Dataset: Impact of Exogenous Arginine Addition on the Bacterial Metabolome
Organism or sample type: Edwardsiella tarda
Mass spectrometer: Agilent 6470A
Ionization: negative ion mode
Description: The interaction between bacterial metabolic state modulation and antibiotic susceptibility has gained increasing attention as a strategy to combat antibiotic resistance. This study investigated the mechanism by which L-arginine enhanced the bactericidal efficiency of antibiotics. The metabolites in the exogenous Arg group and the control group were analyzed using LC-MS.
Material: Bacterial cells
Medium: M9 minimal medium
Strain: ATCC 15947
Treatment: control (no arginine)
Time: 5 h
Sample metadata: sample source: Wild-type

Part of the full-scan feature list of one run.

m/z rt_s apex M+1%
125.059 31 6.5e5 -
145.962 32 7.1e5 -
599.716 34 2.8e6 -
191.927 34 2.8e6 -
192.932 34 2.6e6 -
502.760 34 2.4e6 -
190.977 34 2.3e6 -
336.882 34 1.9e6 -
251.077 34 1.8e6 -
147.938 34 1.7e6 -
441.786 34 1.7e6 -
660.709 34 1.7e6 -
496.788 34 1.7e6 -
336.878 34 1.5e6 -
306.859 34 1.5e6 -
147.941 34 1.4e6 -
119.914 34 1.4e6 -
237.061 34 1.2e6 -
336.889 34 1.1e6 -
232.931 34 1.0e6 -
385.844 34 9.4e5 -
121.950 34 8.7e5 -
435.811 34 8.7e5 -
146.970 34 8.4e5 -
467.818 34 8.1e5 -
654.645 34 7.5e5 -
101.924 34 6.8e5 -
486.765 34 3.3e6 18
106.942 34 2.1e6 -
398.759 34 2.0e6 -
623.708 34 1.4e6 -
586.688 34 1.4e6 -
333.868 34 1.2e6 -
290.853 34 1.0e6 -
312.841 34 1.0e6 -
546.687 34 9.8e5 50
304.908 34 9.6e5 -
437.230 34 8.3e5 -
190.915 34 7.5e5 -
465.820 34 6.7e5 -
298.834 34 4.8e6 -
544.690 34 2.3e6 -
472.759 34 2.1e6 24
190.918 34 1.4e6 -
324.834 34 1.3e6 -
384.845 34 1.3e6 -
325.832 34 1.1e6 -
618.763 34 6.8e5 -
487.786 34 6.8e5 -
358.846 34 6.6e5 -
469.780 34 1.6e6 25
252.829 34 6.9e5 -
190.938 34 2.3e6 -
455.785 34 1.4e6 -
320.864 34 1.4e6 -
265.056 34 1.0e6 -
151.940 34 1.0e6 -
402.850 34 6.4e5 -
404.845 35 4.6e6 -
349.866 35 3.0e6 12
300.831 35 1.5e6 -
408.822 35 1.5e6 -
174.932 35 2.2e6 -
203.935 35 1.9e6 -
219.930 35 1.1e6 -
521.773 35 1.4e6 -
204.943 35 1.4e6 -
328.826 37 3.1e6 -
466.746 37 7.0e5 -
196.884 38 7.6e5 -
190.920 38 1.5e6 -
136.909 39 4.7e6 -
403.555 39 1.5e6 32
138.906 39 1.5e6 -
190.979 39 1.2e6 -
406.846 39 9.1e5 -
318.797 39 8.0e5 -
190.924 40 3.5e6 -
472.833 40 1.3e6 -
316.800 40 1.2e6 -
170.870 41 2.9e6 -
362.875 41 1.8e6 -
326.903 41 1.4e6 -
197.889 41 1.2e6 -
178.903 41 9.3e5 -
128.877 41 9.3e5 -
430.010 42 8.4e5 51
172.867 43 1.9e6 -
126.880 43 1.5e6 -
248.887 44 6.5e5 -
362.783 46 1.1e6 -
162.838 47 1.0e6 -
294.830 48 7.6e5 -
290.853 49 2.7e6 -
357.838 49 6.6e5 -
232.763 53 8.7e5 -
375.843 53 2.2e6 -
297.827 53 2.1e6 -
138.859 54 1.0e6 -
198.935 55 8.1e5 -
